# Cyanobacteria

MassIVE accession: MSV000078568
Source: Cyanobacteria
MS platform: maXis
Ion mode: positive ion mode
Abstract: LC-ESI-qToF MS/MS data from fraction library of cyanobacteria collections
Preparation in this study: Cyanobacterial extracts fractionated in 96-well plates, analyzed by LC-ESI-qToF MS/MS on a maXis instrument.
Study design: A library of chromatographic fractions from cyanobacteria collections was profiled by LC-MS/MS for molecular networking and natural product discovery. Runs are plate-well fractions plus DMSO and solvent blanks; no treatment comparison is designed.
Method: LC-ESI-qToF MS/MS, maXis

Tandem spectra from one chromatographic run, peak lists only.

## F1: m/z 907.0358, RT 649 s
[226.9534,34]
[294.9275,9]
[362.9240,8]
[430.9119,16]
[494.5653,100]
[495.5717,14]
[498.8942,7]
[566.9000,9]
[634.8760,10]
[770.8505,7]

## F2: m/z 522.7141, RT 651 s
[184.8983,40]
[252.8747,49]
[254.2790,40]
[270.3128,69]
[388.8483,60]
[455.3140,56]
[456.3080,39]
[485.3144,44]
[519.4717,41]
[520.5780,100]

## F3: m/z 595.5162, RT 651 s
[184.8858,90]
[226.9509,100]
[320.8685,75]
[388.8422,69]
[494.5621,70]
[525.2764,90]
[553.4481,94]
[592.3828,83]
[593.3828,85]
[593.4407,84]

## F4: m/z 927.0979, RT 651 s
[226.9496,17]
[386.8820,9]
[439.5063,9]
[441.3002,20]
[494.5661,100]
[495.5662,68]
[496.5674,18]
[508.5796,24]
[509.5802,9]
[924.0367,10]

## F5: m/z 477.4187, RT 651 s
[226.9516,61]
[232.8577,64]
[243.9398,68]
[288.2370,63]
[395.1335,63]
[432.8442,63]
[441.2914,63]
[474.3210,100]
[474.3513,74]
[475.5093,63]

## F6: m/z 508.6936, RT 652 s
[156.0696,19]
[256.2621,28]
[257.2643,21]
[270.3162,25]
[271.3133,37]
[284.2980,44]
[433.2336,20]
[441.2960,100]
[442.3011,27]
[506.5648,41]

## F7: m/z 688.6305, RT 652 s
[158.9633,53]
[226.9507,97]
[251.0867,45]
[271.0746,88]
[308.1492,59]
[404.2002,57]
[628.4512,79]
[684.4388,72]
[685.4412,100]
[686.4484,74]

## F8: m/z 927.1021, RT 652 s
[158.9630,8]
[226.9486,32]
[362.9280,8]
[363.2222,6]
[494.5641,100]
[495.5667,32]
[496.5692,9]
[508.5752,12]
[922.9975,7]
[925.1285,6]

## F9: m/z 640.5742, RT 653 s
[133.0905,67]
[152.1590,64]
[233.0735,66]
[265.9558,100]
[508.5269,69]
[508.9622,73]
[569.3237,66]
[637.3982,91]
[638.3655,81]
[638.4529,75]

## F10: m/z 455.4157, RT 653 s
[182.8959,45]
[203.9128,43]
[226.9550,45]
[315.2061,42]
[335.1960,47]
[412.9085,44]
[413.2630,64]
[453.2153,100]
[453.2939,100]
[453.3309,59]

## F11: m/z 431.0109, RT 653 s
[149.0234,11]
[158.9635,19]
[167.0302,6]
[206.9676,6]
[226.9495,100]
[227.0786,6]
[389.1479,6]
[416.2493,6]
[429.2458,8]
[429.3181,15]

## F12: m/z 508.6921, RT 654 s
[129.9866,29]
[170.0944,25]
[226.9470,30]
[257.2691,23]
[270.9823,25]
[284.3015,36]
[376.8726,23]
[377.1083,29]
[441.3002,100]
[506.5674,25]
